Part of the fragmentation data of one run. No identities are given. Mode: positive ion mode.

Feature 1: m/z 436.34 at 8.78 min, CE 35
302.0069 9%; 337.9208 7%; 374.9614 25%; 391.1273 100%; 395.2012 40%; 409.2622 17%.

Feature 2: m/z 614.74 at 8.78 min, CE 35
237.7527 14%; 358.0079 100%; 377.4579 36%; 595.7646 15%.

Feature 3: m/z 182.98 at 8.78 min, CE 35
128.9545 5%; 141.9155 100%; 147.0437 38%; 151.9827 3%; 165.0495 46%; 177.1345 23%.

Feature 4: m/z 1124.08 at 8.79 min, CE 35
475.8944 21%; 866.2516 50%; 890.4304 18%; 991.8464 100%; 1085.5052 32%; 1107.4717 43%.

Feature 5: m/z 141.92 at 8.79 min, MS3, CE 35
97.7736 100%; 113.8706 4%.

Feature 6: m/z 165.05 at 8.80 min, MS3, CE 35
98.9439 6%; 110.9856 4%; 122.8863 4%; 128.9982 31%; 146.9623 100%.

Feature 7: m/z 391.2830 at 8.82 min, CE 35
133.0177 17%; 145.0648 16%; 148.9306 100%; 150.0811 53%; 167.0576 53%; 167.9290 79%; 261.8098 33%; 279.0479 75%; 279.8141 75%; 342.8875 42%; 351.3097 45%; 379.1170 81%; 380.1775 93%.

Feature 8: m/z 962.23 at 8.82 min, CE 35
618.2047 100%; 673.2327 29%; 943.5132 52%; 959.5740 41%.

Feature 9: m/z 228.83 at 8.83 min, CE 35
146.9990 4%; 165.1174 4%; 209.1639 3%; 211.0656 6%; 218.1327 3%; 223.1162 100%.

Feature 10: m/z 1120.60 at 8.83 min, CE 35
612.9451 15%; 666.1351 61%; 990.3311 29%; 1005.6597 100%.

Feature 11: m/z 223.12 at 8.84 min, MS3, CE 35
83.9465 5%; 129.1989 15%; 130.2207 6%; 147.4403 6%; 161.1597 3%; 170.2203 5%; 178.7913 11%; 183.1554 3%; 200.0539 15%; 202.1353 6%; 203.2319 4%; 207.9196 4%; 211.6877 41%; 217.0180 100%.

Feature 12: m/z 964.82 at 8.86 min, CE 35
467.0071 100%.

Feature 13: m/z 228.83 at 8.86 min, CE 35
129.0545 4%; 165.1559 7%; 170.0791 3%; 173.7928 3%; 218.2225 7%; 223.0900 100%; 223.9058 6%.

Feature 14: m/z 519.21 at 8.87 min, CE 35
257.0023 43%; 281.1267 40%; 372.4326 19%; 403.1177 100%; 473.2669 23%; 481.0284 27%; 482.9951 44%; 500.7999 22%; 509.7910 11%; 510.6071 75%.

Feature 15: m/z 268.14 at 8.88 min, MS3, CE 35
212.0578 100%; 252.1837 7%.

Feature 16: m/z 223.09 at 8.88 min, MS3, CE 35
129.1262 15%; 170.3274 8%; 200.0881 4%; 206.0027 4%; 208.1473 9%; 211.8405 14%; 217.2851 100%.

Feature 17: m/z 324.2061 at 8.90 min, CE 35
212.1871 3%; 268.2251 100%.

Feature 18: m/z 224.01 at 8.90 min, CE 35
155.8998 3%; 178.0231 8%; 182.9243 100%; 185.0204 3%; 193.0921 10%; 196.0285 11%; 206.1296 30%; 207.2205 39%; 215.0289 27%.

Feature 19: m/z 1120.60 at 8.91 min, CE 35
788.0070 100%; 987.9678 91%; 990.3240 52%; 1056.9070 25%.

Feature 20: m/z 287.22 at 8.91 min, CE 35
124.8666 17%; 199.0423 52%; 201.1532 24%; 202.1569 28%; 219.2607 17%; 223.0293 51%; 227.2485 13%; 259.1245 22%; 263.2950 15%; 269.0947 100%; 270.0599 21%; 270.8209 27%; 272.2906 13%; 278.2699 36%.

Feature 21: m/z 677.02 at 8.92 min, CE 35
439.0356 100%.

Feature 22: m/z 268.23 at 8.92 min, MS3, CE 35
212.1439 100%; 252.2233 5%.

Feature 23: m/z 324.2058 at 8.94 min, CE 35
212.0881 5%; 268.1467 100%.

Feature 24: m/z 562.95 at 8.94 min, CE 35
459.2058 28%; 493.9912 29%; 501.0401 13%; 505.1342 15%; 517.5849 27%; 540.2363 100%; 544.2086 68%; 545.2873 61%; 554.1586 40%.

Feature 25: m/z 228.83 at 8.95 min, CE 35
211.1264 4%; 216.9923 3%; 218.2349 3%; 223.1316 100%.

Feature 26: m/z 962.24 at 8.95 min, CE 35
907.7084 100%; 917.5562 66%.

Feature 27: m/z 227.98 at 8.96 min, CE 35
186.8849 100%; 208.9154 4%; 209.9915 9%; 216.8346 3%; 222.0767 7%.

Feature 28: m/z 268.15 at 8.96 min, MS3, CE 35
212.0455 100%; 252.1019 6%.

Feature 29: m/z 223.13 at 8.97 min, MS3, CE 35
83.7542 4%; 128.9337 19%; 130.0646 4%; 147.2916 4%; 170.2838 13%; 183.3780 3%; 200.1430 6%; 208.5298 9%; 211.5967 22%; 217.3141 100%; 218.0198 6%; 219.2563 3%.

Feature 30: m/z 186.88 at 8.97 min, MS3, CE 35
96.7509 26%; 114.8601 46%; 124.0788 10%; 124.7822 79%; 142.7469 15%; 145.8705 100%; 163.9305 6%.

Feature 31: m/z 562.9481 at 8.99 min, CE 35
436.9924 32%; 472.7960 24%; 481.2845 72%; 523.7835 24%; 525.0559 40%; 527.1487 39%; 544.9933 100%.

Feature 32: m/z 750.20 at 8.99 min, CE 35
505.1655 66%; 618.8625 100%; 643.7010 44%; 714.2087 37%; 731.3849 99%.

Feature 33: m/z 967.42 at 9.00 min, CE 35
893.2313 100%.

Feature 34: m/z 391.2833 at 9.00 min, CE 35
148.8614 74%; 150.0502 38%; 166.8261 8%; 203.9917 5%; 247.0108 4%; 260.7312 20%; 261.7403 49%; 265.1346 10%; 278.9041 46%; 279.9595 100%; 316.9419 10%; 369.8271 28%.

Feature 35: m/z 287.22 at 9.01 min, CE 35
157.1651 4%; 187.8113 5%; 202.0881 29%; 217.0857 4%; 227.1344 4%; 229.9578 4%; 246.1130 14%; 264.9497 10%; 266.7181 5%; 269.1675 17%; 278.0161 26%; 279.2394 19%; 281.1967 100%.

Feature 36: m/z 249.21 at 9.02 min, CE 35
117.0202 8%; 173.0355 100%; 174.9906 9%; 191.0906 3%; 208.0175 4%; 226.1184 5%; 228.1546 7%; 231.2148 12%; 242.7283 22%; 243.7502 5%.

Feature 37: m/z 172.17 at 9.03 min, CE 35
103.0704 5%; 111.9995 3%; 115.0917 4%; 130.8251 100%; 160.9875 3%; 165.1485 6%.

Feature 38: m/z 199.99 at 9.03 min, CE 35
81.0265 4%; 122.0223 7%; 130.0862 6%; 158.8977 100%; 164.1955 7%; 182.0377 5%.

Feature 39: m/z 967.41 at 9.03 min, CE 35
626.2209 19%; 876.5521 38%; 887.1129 100%; 948.7417 49%; 963.4724 30%.

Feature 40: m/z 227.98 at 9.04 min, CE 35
169.1791 4%; 186.9250 100%; 209.2513 5%; 209.9914 8%; 211.2071 3%.

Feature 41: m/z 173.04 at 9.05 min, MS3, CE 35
58.9408 100%; 96.8221 27%; 114.5560 16%; 116.8718 47%.

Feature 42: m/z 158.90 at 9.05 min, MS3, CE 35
96.9140 100%; 114.8730 29%; 140.5093 37%.

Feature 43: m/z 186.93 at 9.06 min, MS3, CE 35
96.8295 17%; 114.7213 40%; 124.8864 50%; 142.7795 51%; 145.8712 100%; 163.9288 5%.

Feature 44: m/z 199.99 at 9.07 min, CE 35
158.8760 100%; 176.9313 5%; 182.2324 8%; 182.9410 3%; 185.0796 5%; 191.1193 8%.

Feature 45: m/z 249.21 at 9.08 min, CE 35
100.8744 4%; 114.9133 24%; 172.9914 100%; 174.9387 14%; 207.1683 5%; 213.2164 3%; 231.0950 12%; 243.2098 18%.

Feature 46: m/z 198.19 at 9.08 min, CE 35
83.0010 60%; 92.9725 39%; 95.1336 17%; 97.0331 62%; 99.9603 41%; 107.0589 40%; 111.0398 17%; 121.0326 36%; 128.0680 34%; 134.9561 20%; 141.9970 16%; 156.8848 99%; 180.0759 40%; 191.9813 100%.

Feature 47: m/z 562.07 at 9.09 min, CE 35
520.8663 100%; 529.7470 74%.

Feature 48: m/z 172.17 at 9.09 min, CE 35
89.9098 6%; 115.8573 8%; 124.1030 16%; 125.0741 6%; 126.0191 22%; 128.9046 14%; 130.8786 100%; 147.0120 15%; 148.8494 17%; 153.9537 13%; 165.1507 25%.

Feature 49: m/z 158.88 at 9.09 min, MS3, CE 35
65.5042 38%; 96.8405 100%.

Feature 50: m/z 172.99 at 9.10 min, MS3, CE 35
58.8963 43%; 67.6402 4%; 114.9810 38%; 116.8629 100%.

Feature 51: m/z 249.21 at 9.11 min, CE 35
116.9421 8%; 160.0703 3%; 173.0078 100%; 174.9081 7%; 209.9977 5%; 230.9523 18%; 242.8925 17%.

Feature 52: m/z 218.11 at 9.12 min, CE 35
117.0199 5%; 129.0493 18%; 144.0066 10%; 174.0016 13%; 176.2150 5%; 176.9120 42%; 179.9974 94%; 181.0957 20%; 190.0599 17%; 192.0558 17%; 193.0100 11%; 199.8884 100%; 205.8409 38%; 210.8002 44%.

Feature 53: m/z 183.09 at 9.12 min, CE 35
109.9420 3%; 128.9540 6%; 141.8764 100%; 146.9505 31%; 164.9640 63%; 177.0620 6%.

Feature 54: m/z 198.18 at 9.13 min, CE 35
68.9027 35%; 71.9845 26%; 82.8981 73%; 94.8941 18%; 96.9478 81%; 100.1361 28%; 107.0816 40%; 110.9639 24%; 113.9839 21%; 120.9778 16%; 135.0247 17%; 156.9581 100%; 180.1604 54%; 192.0556 21%.

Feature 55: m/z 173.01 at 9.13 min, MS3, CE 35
58.7898 36%; 59.5669 15%; 114.9291 77%; 116.9446 100%.

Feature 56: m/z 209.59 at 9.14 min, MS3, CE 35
109.8911 13%; 156.0968 4%; 164.0052 56%; 179.3832 5%; 180.0309 8%; 186.6342 20%; 192.0191 100%; 192.9623 8%; 194.5990 28%; 200.6081 61%.

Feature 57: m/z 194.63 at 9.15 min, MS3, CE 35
110.0122 17%; 163.8486 8%; 171.5786 100%; 179.0226 32%; 179.9657 4%; 185.5912 33%.

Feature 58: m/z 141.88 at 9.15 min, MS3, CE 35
97.8056 100%; 113.8886 5%.

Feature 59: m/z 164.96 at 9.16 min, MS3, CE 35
99.0232 9%; 128.9367 30%; 136.9248 5%; 146.9079 100%.

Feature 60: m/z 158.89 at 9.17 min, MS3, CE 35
96.8436 100%; 112.9447 5%; 114.8247 28%; 117.9688 3%.

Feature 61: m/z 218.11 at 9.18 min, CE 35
109.9397 24%; 129.0850 10%; 129.8236 6%; 138.0135 42%; 144.1892 12%; 172.8798 6%; 176.9259 33%; 180.0182 84%; 185.2128 12%; 189.0899 11%; 192.0380 18%; 195.1958 100%; 201.2251 38%; 205.8400 11%.

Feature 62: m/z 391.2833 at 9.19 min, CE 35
148.9827 47%; 150.0538 100%; 166.9621 52%; 260.0301 39%; 261.8881 20%; 279.0310 37%; 280.1125 37%; 339.1771 13%; 347.0987 12%; 348.8260 5%; 351.0505 5%.

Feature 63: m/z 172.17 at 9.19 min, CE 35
112.9737 10%; 125.8678 4%; 128.9046 4%; 130.8730 100%; 147.8889 5%; 153.9698 21%; 155.0569 5%; 161.9484 7%; 163.1624 7%; 165.9903 9%.

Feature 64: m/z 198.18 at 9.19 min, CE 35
82.8813 26%; 92.9319 25%; 96.9858 64%; 106.9238 43%; 110.9427 34%; 113.9507 29%; 124.9818 22%; 128.1230 40%; 142.1579 27%; 151.9700 32%; 157.0385 100%; 169.9980 27%; 180.1531 48%; 191.7826 70%.

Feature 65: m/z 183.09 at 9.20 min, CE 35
109.9606 7%; 128.9826 10%; 141.9279 100%; 146.9691 26%; 159.8342 3%; 164.9525 67%.

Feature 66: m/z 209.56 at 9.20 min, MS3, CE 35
110.0315 11%; 156.1108 5%; 164.0927 55%; 180.0513 14%; 182.6237 4%; 186.5827 20%; 191.9960 100%; 194.5893 40%; 195.3630 6%; 200.5660 76%; 201.3334 4%.

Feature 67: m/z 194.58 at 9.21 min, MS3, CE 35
110.0323 9%; 156.2272 12%; 171.5440 100%; 172.1868 14%; 179.1105 11%; 185.6424 20%.

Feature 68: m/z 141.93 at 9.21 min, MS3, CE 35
97.8663 100%; 113.9743 4%.

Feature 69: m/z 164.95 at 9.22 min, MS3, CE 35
123.0681 5%; 129.0334 9%; 146.8433 100%.

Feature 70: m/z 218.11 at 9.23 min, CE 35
137.9318 4%; 144.0551 3%; 158.0932 7%; 176.9836 5%; 180.0323 10%; 180.8073 3%; 210.1944 100%.

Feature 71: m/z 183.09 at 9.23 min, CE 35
129.0439 8%; 141.8315 100%; 146.9276 39%; 160.1028 4%; 164.9672 68%; 173.9177 6%; 177.0574 11%.

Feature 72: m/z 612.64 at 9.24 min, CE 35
317.2187 22%; 355.2007 19%; 498.3081 97%; 538.9455 41%; 576.4523 42%; 577.2220 44%; 596.6292 100%; 602.9686 64%.

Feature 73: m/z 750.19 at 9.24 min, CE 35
423.2734 100%; 540.4661 58%.

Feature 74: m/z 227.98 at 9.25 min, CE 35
186.8475 100%; 219.0013 4%.

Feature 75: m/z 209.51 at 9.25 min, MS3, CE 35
109.9877 11%; 137.9259 4%; 156.0460 4%; 164.0345 53%; 180.0984 12%; 186.5585 32%; 192.0258 100%; 194.5297 45%; 195.1500 8%; 200.6059 90%.

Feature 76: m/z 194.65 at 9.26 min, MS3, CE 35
110.0127 30%; 111.0065 3%; 154.7376 5%; 171.6378 100%; 172.6724 8%; 179.0768 33%; 180.6392 5%; 185.5926 22%.

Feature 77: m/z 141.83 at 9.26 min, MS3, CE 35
97.8684 100%; 113.7792 5%.

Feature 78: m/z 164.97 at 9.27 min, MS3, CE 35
128.8090 33%; 137.1452 10%; 146.3856 45%; 147.0145 100%.

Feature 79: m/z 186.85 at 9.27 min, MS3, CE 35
96.8815 11%; 114.8740 54%; 124.9606 12%; 142.9776 39%; 145.9501 100%; 163.8917 6%.

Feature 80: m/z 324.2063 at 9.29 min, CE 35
212.0493 3%; 268.1368 100%.

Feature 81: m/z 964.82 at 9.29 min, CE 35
314.5165 51%; 864.8045 100%.

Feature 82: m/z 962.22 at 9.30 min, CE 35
933.6157 100%.

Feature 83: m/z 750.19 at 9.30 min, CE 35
549.8632 39%; 623.1017 96%; 731.1551 100%.

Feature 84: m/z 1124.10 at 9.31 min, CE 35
437.5533 100%.

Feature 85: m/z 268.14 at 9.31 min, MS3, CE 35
212.0671 100%; 252.2449 3%.

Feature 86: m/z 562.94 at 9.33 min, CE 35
411.1660 12%; 516.2496 25%; 526.4562 55%; 527.2691 41%; 544.7130 69%; 545.5181 100%.

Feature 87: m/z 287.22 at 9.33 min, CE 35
129.0293 25%; 157.0797 16%; 161.0190 11%; 163.0340 14%; 182.7967 44%; 200.1661 26%; 202.0289 100%; 212.9041 15%; 222.7697 24%; 224.9137 67%; 245.9131 19%; 260.9681 20%; 265.2571 20%; 271.1148 24%.

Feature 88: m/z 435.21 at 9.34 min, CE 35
156.0129 5%; 192.0560 4%; 209.2124 5%; 210.0766 13%; 227.1813 42%; 251.0800 6%; 298.2961 8%; 364.3174 9%; 388.3242 63%; 400.2113 100%; 404.1595 5%; 412.0443 4%; 417.2821 41%; 418.2672 33%.

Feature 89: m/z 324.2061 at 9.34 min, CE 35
268.1524 16%; 269.2482 100%.

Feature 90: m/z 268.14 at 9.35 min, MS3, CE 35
212.1065 100%; 252.1644 9%.

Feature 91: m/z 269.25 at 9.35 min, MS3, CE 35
212.1094 28%; 213.1405 100%; 253.2255 7%.

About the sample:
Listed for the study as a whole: food metagenome, blank sample
Acquired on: LTQ-FT (Thermo Fisher Scientific)
Sample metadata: organism: food metagenome; food: Pork sausage Vienna
Project: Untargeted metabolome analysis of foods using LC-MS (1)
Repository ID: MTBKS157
